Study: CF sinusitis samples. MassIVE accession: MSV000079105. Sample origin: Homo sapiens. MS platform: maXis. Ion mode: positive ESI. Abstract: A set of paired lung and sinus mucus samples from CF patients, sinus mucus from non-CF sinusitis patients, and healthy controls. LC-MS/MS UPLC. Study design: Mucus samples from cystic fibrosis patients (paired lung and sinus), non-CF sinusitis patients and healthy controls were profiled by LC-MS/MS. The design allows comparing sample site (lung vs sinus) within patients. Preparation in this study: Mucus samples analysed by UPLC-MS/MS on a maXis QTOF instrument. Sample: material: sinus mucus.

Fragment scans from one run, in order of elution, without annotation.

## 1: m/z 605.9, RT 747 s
strong (>30%): 130.0 159.0 201.0 227.0 266.0
medium (5-30%): 175.0 198.0 203.0 237.0 249.2 298.9 336.9 397.2 520.6 537.4 574.8 603.4 603.9

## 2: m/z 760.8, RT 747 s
strong (>30%): 216.9 227.0 271.0 336.9 352.9 362.9 422.9
medium (5-30%): 200.9 283.0 286.9 314.3 354.9 421.9 430.9 547.2 608.9 697.6 760.5

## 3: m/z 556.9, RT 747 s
strong (>30%): 159.0 216.9 227.0
medium (5-30%): 201.0 217.1 217.9 218.9 276.9 295.1 308.9 309.9 336.9 350.9 352.9 366.9 398.9 473.4 553.4

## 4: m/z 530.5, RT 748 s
strong (>30%): 120.0 121.8 130.0 159.0 176.1 201.0 216.9 227.0 228.0 352.2 468.3 483.2 497.8 530.5
medium (5-30%): 329.3 393.1 394.2 530.8

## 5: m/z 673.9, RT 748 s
strong (>30%): 159.0 201.0 218.9 227.0 266.0 336.9
medium (5-30%): 130.0 137.1 237.1 267.0 295.0 334.0 399.8 404.9 424.0 524.9 530.9 570.9

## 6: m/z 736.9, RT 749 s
strong (>30%): 227.0 430.9
medium (5-30%): 227.1 266.0 362.9 378.9 462.9 464.9 466.2 500.9 530.5 556.8 573.3 579.9 644.9 702.9 705.8 707.9

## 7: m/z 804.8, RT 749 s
strong (>30%): 227.0 362.9 430.9 498.9
medium (5-30%): 228.0 266.0 266.0 297.0 336.9 402.0 447.9 545.1 586.9 767.8 787.1 789.5 802.6 802.9

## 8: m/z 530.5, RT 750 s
strong (>30%): 227.0 530.5
medium (5-30%): 91.0 135.0 159.0 184.0 189.1 201.0 228.0 230.9 326.9 337.0 340.9 352.9 397.2 471.1 528.3 530.5

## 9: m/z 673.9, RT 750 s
strong (>30%): 201.0 266.0
medium (5-30%): 159.0 165.1 227.0 229.0 237.1 266.0 310.0 335.0 336.9 400.9 401.3 401.9 473.9 556.8 670.6 671.6

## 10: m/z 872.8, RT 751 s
strong (>30%): 159.0 227.0 227.9 566.9 624.9 806.3 838.9
medium (5-30%): 271.0 354.9 395.9 430.9 446.9 498.9 598.8 669.2 736.9 803.3 811.8

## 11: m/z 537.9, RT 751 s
strong (>30%): 159.0 198.0 201.0 227.0 266.0
medium (5-30%): 130.0 196.1 240.0 241.9 242.9 267.1 330.9 388.9 434.3 482.6 536.3 537.6 538.3

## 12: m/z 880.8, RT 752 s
strong (>30%): 150.1 159.0 227.0 253.1 266.0 430.9 474.9 537.9 540.9 608.9 676.9 676.9 677.9 678.9 744.9 745.9 746.9 749.9

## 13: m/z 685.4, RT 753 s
strong (>30%): 227.0 394.9 685.4
medium (5-30%): 159.0 271.0 275.9 281.1 329.2 336.9 354.9 411.1 415.9 434.9 466.2 472.9 482.3 600.9 682.6

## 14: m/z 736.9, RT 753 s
strong (>30%): 227.0 230.0 362.9 430.9 634.9
medium (5-30%): 159.0 229.2 230.2 271.0 328.9 343.1 394.9 466.0 498.9 566.9 618.8 702.9 733.6

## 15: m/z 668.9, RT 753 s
strong (>30%): 159.0 227.0 430.9
medium (5-30%): 130.0 192.9 321.1 362.9 393.9 395.2 396.9 397.1 399.2 465.2 465.3 498.9 530.5 665.7 668.6

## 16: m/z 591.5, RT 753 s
strong (>30%): 591.5
medium (5-30%): 159.0 206.9 214.2 227.0 230.9 249.9 282.3 287.2 299.9 301.2 362.9 368.9 389.2 394.2 531.5 556.8 557.3

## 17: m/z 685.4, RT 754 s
strong (>30%): 159.0 227.0 683.4 685.4
medium (5-30%): 103.0 150.1 175.1 184.1 240.0 269.0 269.3 329.0 362.2 362.9 366.9 529.9 568.9 685.2

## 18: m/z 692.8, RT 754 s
strong (>30%): 159.0 216.9 227.0
medium (5-30%): 91.0 189.1 200.9 218.9 271.0 275.1 349.3 352.9 372.9 400.9 420.9 591.5 638.8 666.8 693.2

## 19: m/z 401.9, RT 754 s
strong (>30%): 130.0 150.1 283.3
medium (5-30%): 94.1 129.0 133.0 149.1 159.0 198.0 227.0 255.2 280.6 324.6 343.2 390.1 399.3

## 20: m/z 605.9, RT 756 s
strong (>30%): 159.0 201.0 266.0
medium (5-30%): 69.8 130.0 133.0 198.0 216.9 244.9 249.2 271.1 279.1 336.9 338.9 362.9 434.9 488.8 508.5

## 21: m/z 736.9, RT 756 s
strong (>30%): 227.0 362.9 430.9
medium (5-30%): 159.0 225.1 226.2 257.0 294.9 295.9 339.0 379.9 395.9 404.9 420.9 600.0 602.2 603.8 702.9

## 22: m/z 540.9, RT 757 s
strong (>30%): 135.0 201.0
medium (5-30%): 130.0 159.0 165.1 173.0 203.5 222.0 227.0 266.0 270.0 271.0 282.3 438.5 473.4 500.3 540.9 541.1

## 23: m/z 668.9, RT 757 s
strong (>30%): 227.0 362.9 430.9
medium (5-30%): 136.1 159.0 228.0 286.9 329.2 419.4 464.9 467.8 488.5 498.9 526.5 568.9 639.9 665.5 667.3

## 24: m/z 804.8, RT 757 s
strong (>30%): 227.0 420.9
medium (5-30%): 150.1 201.0 296.1 297.3 304.0 393.9 430.9 465.2 498.9 667.2 667.3 670.6 671.6 676.8 702.9 804.6

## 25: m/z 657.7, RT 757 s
strong (>30%): 150.1
medium (5-30%): 135.1 144.8 151.1 201.0 227.0 294.9 591.5 592.5
weak (<5%): 133.0 190.0 239.0 242.8 257.1 399.9 459.4 654.5 657.6

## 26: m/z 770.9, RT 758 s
strong (>30%): 227.0 362.9 430.9
medium (5-30%): 159.0 211.1 213.0 228.0 260.2 294.9 363.2 380.9 431.9 498.9 518.9 566.9 589.8 591.5 634.9

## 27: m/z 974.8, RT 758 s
strong (>30%): 227.0 362.9 430.9 431.9 498.9 566.9 634.9 702.9
medium (5-30%): 159.0 294.9 401.9 431.0 447.9 499.9 508.6 630.6 794.8 842.8

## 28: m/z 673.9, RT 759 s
strong (>30%): 159.0 201.0 227.0 266.0 336.9 670.6
medium (5-30%): 130.0 136.0 164.1 197.1 242.9 303.2 310.9 317.2 343.1 362.9 605.4 671.6

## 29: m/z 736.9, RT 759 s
strong (>30%): 227.0 228.0 294.9 362.9 404.9 430.9 566.9
medium (5-30%): 159.0 226.1 243.9 297.2 364.9 420.9 464.9 530.9 669.2 688.8 736.9

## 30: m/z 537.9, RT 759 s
strong (>30%): 130.0 159.0 198.0 201.0 266.0
medium (5-30%): 121.1 123.0 268.3 282.3 300.3 303.1 336.9 338.9 348.9 351.2 495.3 535.3 535.5

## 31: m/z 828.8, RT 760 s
strong (>30%): 227.0 352.9 362.9 420.9
medium (5-30%): 159.0 216.9 266.0 276.9 294.9 318.2 319.2 320.2 401.9 430.9 464.2 624.8 796.8 825.7

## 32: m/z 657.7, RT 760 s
strong (>30%): 150.1
medium (5-30%): 135.1 137.1 151.1 227.0 477.1
weak (<5%): 134.1 201.0 214.5 271.0 285.0 325.1 329.2 366.9 502.9 519.3 542.9 591.5

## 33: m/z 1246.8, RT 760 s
strong (>30%): 227.0 416.2 725.5 770.9 925.9 1042.8 1069.7 1091.3 1110.8 1111.8 1140.2 1152.2 1170.7 1177.1 1187.4 1216.7 1223.7 1242.3

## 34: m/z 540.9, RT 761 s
strong (>30%): 130.0 159.0 201.0 227.0
medium (5-30%): 135.0 172.1 179.1 198.0 222.1 243.9 282.3 289.1 298.9 336.9 385.2 507.3 539.3 540.9

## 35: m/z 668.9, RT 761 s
strong (>30%): 159.0 227.0 362.9
medium (5-30%): 150.1 160.1 164.1 327.0 357.1 396.9 417.1 430.9 451.9 472.9 498.9 531.5 566.9 572.9 668.6

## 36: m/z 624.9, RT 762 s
strong (>30%): 145.0 159.0 216.9 218.9 227.0 271.0 352.9 423.1 430.9
medium (5-30%): 198.0 230.9 243.9 284.9 329.2 424.8 430.9 522.6 622.6

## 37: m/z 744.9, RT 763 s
strong (>30%): 227.0 263.1 266.0 336.9 339.0 362.9 404.9 407.0 430.9 469.9 472.9 474.9 540.9 543.0 608.9
medium (5-30%): 200.9 271.0 676.8

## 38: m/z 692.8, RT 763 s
strong (>30%): 227.0
medium (5-30%): 159.0 176.0 201.0 216.9 241.0 271.0 271.1 283.1 310.9 335.0 352.9 398.9 425.2 430.9 437.1 448.9 574.9

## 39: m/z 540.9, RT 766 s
strong (>30%): 201.0
medium (5-30%): 130.0 131.0 135.1 174.9 183.1 201.1 227.0 270.1 271.0 273.0 284.3 310.9 320.2 489.8 497.4 539.4 541.3

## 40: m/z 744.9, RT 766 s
strong (>30%): 159.0 201.0 227.0 266.0 271.0 336.9 404.9 472.9
medium (5-30%): 268.9 296.0 362.9 401.9 407.0 430.9 470.0 595.0 741.4 741.6

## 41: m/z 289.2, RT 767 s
strong (>30%): 136.0 139.9 158.1 163.0 190.2 192.2 195.0 251.1 270.1
medium (5-30%): 151.0 182.1 272.7 274.1 276.2 276.6 276.8

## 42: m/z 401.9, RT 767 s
strong (>30%): 91.0 130.0 197.1
medium (5-30%): 86.6 93.7 128.1 135.1 185.0 227.0 283.3 354.2 360.3 400.4 402.2 402.3
weak (<5%): 200.0

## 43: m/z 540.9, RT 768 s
strong (>30%): 135.0 159.0 201.0 227.0 266.0
medium (5-30%): 148.1 174.9 179.1 199.0 199.0 203.0 267.0 336.9 343.1 361.9 424.9 538.3 539.1

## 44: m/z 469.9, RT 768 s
strong (>30%): 91.0 128.1 130.0 159.0 198.0 223.1 226.9 446.3
medium (5-30%): 152.1 197.0 201.0 266.0 268.9 307.9 330.9 394.2 409.2 413.3

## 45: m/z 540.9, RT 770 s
strong (>30%): 201.0
medium (5-30%): 123.0 130.0 133.0 135.0 159.0 163.1 198.0 224.1 226.9 313.2 367.9 388.9 407.1 409.3 467.9 491.3 538.6

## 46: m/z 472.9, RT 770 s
strong (>30%): 135.0 201.0 227.0 471.3
medium (5-30%): 130.0 131.0 133.0 134.0 159.0 198.0 271.0 335.1 336.1 336.9 417.4 420.9 439.2 441.3

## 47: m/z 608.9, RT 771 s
strong (>30%): 201.0 227.0 336.9
medium (5-30%): 135.0 159.0 198.0 203.0 203.0 266.0 271.0 285.1 293.1 352.9 389.9 430.9 448.9 539.3 568.1

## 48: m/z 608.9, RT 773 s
strong (>30%): 201.0 227.0 266.0
medium (5-30%): 130.0 135.0 141.0 159.0 197.1 230.9 252.9 271.0 310.9 336.9 337.0 364.2 366.9 576.4 583.4

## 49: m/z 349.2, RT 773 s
strong (>30%): 331.2 349.2
medium (5-30%): 122.1 209.1 226.0 235.1 293.1 347.2

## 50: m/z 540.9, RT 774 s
strong (>30%): 135.0 159.0 201.0 227.0
medium (5-30%): 130.0 133.0 198.0 216.9 222.0 266.0 271.0 295.1 298.9 336.9 457.4 475.3 538.6 541.3

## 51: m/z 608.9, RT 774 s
strong (>30%): 201.0
medium (5-30%): 130.0 135.0 159.0 199.0 202.0 203.0 224.0 227.0 266.0 271.0 305.9 336.9 417.4 446.0 592.8 605.4 606.7

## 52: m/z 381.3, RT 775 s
strong (>30%): 108.0 108.9 150.1 165.1 336.2 366.2 381.2
medium (5-30%): 205.2 224.9

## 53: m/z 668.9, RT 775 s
strong (>30%): 201.0 227.0 266.0 362.9 430.9 566.9
medium (5-30%): 198.0 228.0 295.0 311.2 313.2 364.9 382.1 417.0 465.2 472.9 498.9 537.1

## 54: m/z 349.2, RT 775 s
strong (>30%): 164.2 213.0 214.0 240.1 347.2 349.2
medium (5-30%): 226.0
weak (<5%): 312.9

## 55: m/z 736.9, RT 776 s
strong (>30%): 159.0 227.0 271.0 362.9 381.3
medium (5-30%): 184.1 283.1 326.1 329.2 394.9 465.2 510.9 567.9 583.9 587.9 624.9 668.8 702.9

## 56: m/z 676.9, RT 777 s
strong (>30%): 159.0 201.0 227.0 271.0 336.9
medium (5-30%): 121.0 130.0 202.0 210.1 228.0 255.9 266.0 269.0 272.0 334.0 362.9 375.9 404.9

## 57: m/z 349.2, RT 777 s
strong (>30%): 349.2
medium (5-30%): 211.1 349.1

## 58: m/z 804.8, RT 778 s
strong (>30%): 159.0 227.0 430.9
medium (5-30%): 135.0 239.1 242.9 280.0 294.9 362.9 363.9 373.6 447.9 532.9 541.9 634.9 754.7 801.3 801.6

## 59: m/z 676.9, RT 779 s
strong (>30%): 159.0 201.0 227.0 266.0 336.9
medium (5-30%): 198.0 202.0 267.0 268.0 269.0 271.0 359.2 362.9 378.9 404.9 447.9 475.2 668.8

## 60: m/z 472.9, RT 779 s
strong (>30%): 116.1 120.0 132.0 135.0 159.0 161.0 172.1 198.0 201.0 202.0 227.0 251.1 266.0 271.0 309.2 332.9 351.0 471.3
